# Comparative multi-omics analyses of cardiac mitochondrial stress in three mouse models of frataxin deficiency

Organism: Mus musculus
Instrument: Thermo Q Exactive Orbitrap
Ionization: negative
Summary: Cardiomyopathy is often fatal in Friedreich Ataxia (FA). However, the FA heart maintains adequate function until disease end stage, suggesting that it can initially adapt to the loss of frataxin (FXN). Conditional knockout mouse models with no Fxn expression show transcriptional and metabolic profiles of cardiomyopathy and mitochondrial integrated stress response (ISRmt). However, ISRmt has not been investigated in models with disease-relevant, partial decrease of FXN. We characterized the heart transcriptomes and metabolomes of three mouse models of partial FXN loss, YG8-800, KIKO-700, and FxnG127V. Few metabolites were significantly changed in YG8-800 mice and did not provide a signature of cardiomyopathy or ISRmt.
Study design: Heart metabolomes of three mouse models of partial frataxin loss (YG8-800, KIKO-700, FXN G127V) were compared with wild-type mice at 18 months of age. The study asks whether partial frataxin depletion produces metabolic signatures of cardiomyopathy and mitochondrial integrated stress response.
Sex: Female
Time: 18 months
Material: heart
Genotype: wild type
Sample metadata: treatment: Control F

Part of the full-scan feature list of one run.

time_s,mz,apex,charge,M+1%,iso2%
619,394.102,5.1e4,-,-,-
619,316.034,5.1e4,-,-,-
619,646.048,5.0e4,-,-,-
619,327.057,4.0e4,-,-,-
619,202.109,2.4e4,-,-,-
619,97.029,2.0e4,-,-,-
620,152.046,4.6e4,-,-,-
620,177.032,3.3e4,-,-,-
620,172.061,2.7e4,-,-,-
620,211.001,2.4e4,-,-,-
621,114.936,1.0e5,-,-,-
621,278.056,9.8e4,-,-,-
621,165.030,6.9e4,-,-,-
621,260.044,5.0e4,-,-,-
621,266.019,5.0e4,-,-,-
621,113.061,3.5e4,-,-,-
621,266.946,3.5e4,-,-,-
621,163.999,3.1e4,-,-,-
623,106.980,9.2e4,-,-,-
623,154.014,8.4e4,-,-,-
623,112.083,5.2e4,-,-,-
623,100.040,4.5e4,-,-,-
624,281.996,1.3e5,-,-,-
624,346.990,8.3e4,-,-,-
625,166.051,7.1e4,-,-,-
626,937.103,1.6e5,-,-,-
626,248.915,4.0e4,-,-,-
627,123.673,1.1e5,-,-,-
627,179.014,9.6e4,-,-,-
627,753.072,8.5e4,-,-,-
627,97.125,3.0e4,-,-,-
629,128.007,1.4e5,-,-,-
629,503.043,1.1e5,-,-,-
629,130.041,1.1e5,-,-,-
629,115.015,8.0e4,-,-,-
629,808.117,3.7e4,-,-,-
630,938.099,1.7e5,2,57,-
630,999.609,1.0e5,-,-,-
630,81.953,9.2e4,-,-,-
630,93.973,8.8e4,-,-,-
630,771.062,3.7e4,-,-,-
631,125.998,1.4e5,-,-,-
631,376.032,1.0e5,-,-,-
631,101.072,7.9e4,-,-,-
631,256.050,7.2e4,-,-,-
631,83.234,5.1e4,-,-,-
631,111.947,3.1e4,-,-,-
632,812.087,1.2e5,1,46,-
633,874.594,1.7e5,1,88,27
633,173.082,1.1e5,-,-,-
633,628.059,1.1e5,-,-,-
633,125.966,6.8e4,-,-,-
633,131.071,6.4e4,-,-,-
633,290.088,2.7e4,-,-,-
634,507.088,1.4e5,-,-,-
634,123.988,1.2e5,-,-,-
634,124.036,1.2e5,-,-,-
634,253.013,9.7e4,-,-,-
634,170.046,9.3e4,-,-,-
634,252.015,3.6e4,-,-,-
636,292.058,1.0e5,-,-,-
636,415.103,9.6e4,-,-,-
636,124.343,9.0e4,-,-,-
636,178.014,7.2e4,-,-,-
636,223.932,3.5e4,-,-,-
636,202.987,3.5e4,-,-,-
636,97.041,2.5e4,-,-,-
637,98.036,8.5e4,-,-,-
637,152.046,7.0e4,-,-,-
637,159.029,5.5e4,-,-,-
637,126.056,4.9e4,-,-,-
637,82.030,1.9e4,-,-,-
638,145.108,1.7e5,-,-,-
638,145.070,1.7e5,-,-,-
638,145.052,8.6e4,-,-,-
638,273.000,5.5e4,-,-,-
638,107.025,4.9e4,-,-,-
638,96.020,4.4e4,-,-,-
639,145.017,6.6e4,-,-,-
639,89.027,5.5e4,-,-,-
639,166.072,5.1e4,-,-,-
639,162.031,4.8e4,-,-,-
639,196.061,4.5e4,-,-,-
639,182.986,4.4e4,-,-,-
640,227.065,7.7e4,-,-,-
640,433.113,5.0e4,-,-,-
640,166.014,4.7e4,-,-,-
640,118.041,3.5e4,-,-,-
641,343.124,1.6e5,-,-,-
641,233.030,3.7e4,-,-,-
641,111.045,2.9e4,-,-,-
641,394.102,2.4e4,-,-,-
643,112.056,6.6e4,-,-,-
643,150.042,4.5e4,-,-,-
643,432.129,4.4e4,-,-,-
643,270.102,4.1e4,-,-,-
643,99.045,2.5e4,-,-,-
643,138.028,2.1e4,-,-,-
644,112.048,5.1e4,-,-,-
644,256.236,3.3e4,-,-,-
644,172.098,2.7e4,-,-,-
645,183.035,1.4e5,-,-,-
645,406.120,1.2e5,-,-,-
645,912.130,1.2e5,1,46,-
645,122.976,9.5e4,-,-,-
645,137.892,6.8e4,-,-,-
645,103.004,6.4e4,-,-,-
645,181.091,6.4e4,-,-,-
645,112.048,6.3e4,-,-,-
645,112.023,4.5e4,-,-,-
645,289.002,4.3e4,-,-,-
645,177.030,4.0e4,-,-,-
645,113.061,3.8e4,-,-,-
645,177.032,3.3e4,-,-,-
645,121.040,3.1e4,-,-,-
645,150.991,2.7e4,-,-,-
645,148.043,2.7e4,-,-,-
645,188.056,2.4e4,-,-,-
646,133.014,1.6e5,-,-,-
646,181.966,1.4e5,-,-,-
646,110.976,1.2e5,-,-,-
646,80.965,9.8e4,-,-,-
646,132.900,9.5e4,-,-,-
646,184.061,7.2e4,-,-,-
646,152.018,7.1e4,-,-,-
646,228.000,6.3e4,-,-,-
646,192.051,5.9e4,-,-,-
646,183.963,4.7e4,-,-,-
646,321.049,4.0e4,-,-,-
646,217.083,3.4e4,-,-,-
647,137.986,1.5e5,-,-,-
647,300.039,1.4e5,-,-,-
647,231.098,1.2e5,-,-,-
647,142.998,1.1e5,-,-,-
647,245.114,9.5e4,-,-,-
647,311.038,8.0e4,-,-,-
647,466.123,6.9e4,-,-,-
647,809.097,6.7e4,-,-,-
647,127.999,6.2e4,-,-,-
647,140.986,6.1e4,-,-,-
647,190.036,6.1e4,-,-,-
647,297.973,5.9e4,-,-,-
647,425.568,5.5e4,-,-,-
647,305.064,5.4e4,-,-,-
647,139.040,5.1e4,-,-,-
647,317.064,4.6e4,-,-,-
647,347.075,4.4e4,-,-,-
647,232.014,4.2e4,-,-,-
647,320.092,4.2e4,-,-,-
647,250.093,3.8e4,-,-,-
647,572.079,3.7e4,-,-,-
647,186.052,3.6e4,-,-,-
647,160.025,3.6e4,-,-,-
647,190.072,3.4e4,-,-,-
647,100.961,2.8e4,-,-,-
647,169.050,2.3e4,-,-,-
649,331.072,1.7e5,-,-,-
649,208.986,1.6e5,-,-,-
649,73.570,1.5e5,-,-,-
649,237.124,1.0e5,-,-,-
649,258.065,8.5e4,-,-,-
649,135.945,7.8e4,-,-,-
649,277.051,6.7e4,-,-,-
649,73.569,6.2e4,-,-,-
649,245.043,5.8e4,-,-,-
649,140.072,5.8e4,-,-,-
649,336.016,5.7e4,-,-,-
649,208.083,5.1e4,-,-,-
649,601.077,4.7e4,-,-,-
649,160.061,4.5e4,-,-,-
649,220.082,4.4e4,-,-,-
649,178.072,4.4e4,-,-,-
649,216.994,4.3e4,-,-,-
649,130.062,4.1e4,-,-,-
649,201.077,3.9e4,-,-,-
649,216.036,3.8e4,-,-,-
649,155.065,3.5e4,-,-,-
649,171.006,3.0e4,-,-,-
650,226.012,1.5e5,-,-,-
650,95.025,1.4e5,-,-,-
650,215.033,1.3e5,-,-,-
650,214.996,9.8e4,-,-,-
650,132.043,9.1e4,-,-,-
650,121.041,5.4e4,-,-,-
650,210.983,5.1e4,-,-,-
650,82.972,4.3e4,-,-,-
650,124.052,4.2e4,-,-,-
650,185.012,3.2e4,-,-,-
650,128.073,3.1e4,-,-,-
650,148.015,2.8e4,-,-,-
651,169.020,9.2e4,-,-,-
651,264.109,8.2e4,-,-,-
651,80.975,7.6e4,-,-,-
651,423.050,7.5e4,-,-,-
651,300.120,4.6e4,-,-,-
651,172.830,4.2e4,-,-,-
651,151.026,3.8e4,-,-,-
651,260.089,3.7e4,-,-,-
651,161.024,3.5e4,-,-,-
651,163.003,2.9e4,-,-,-
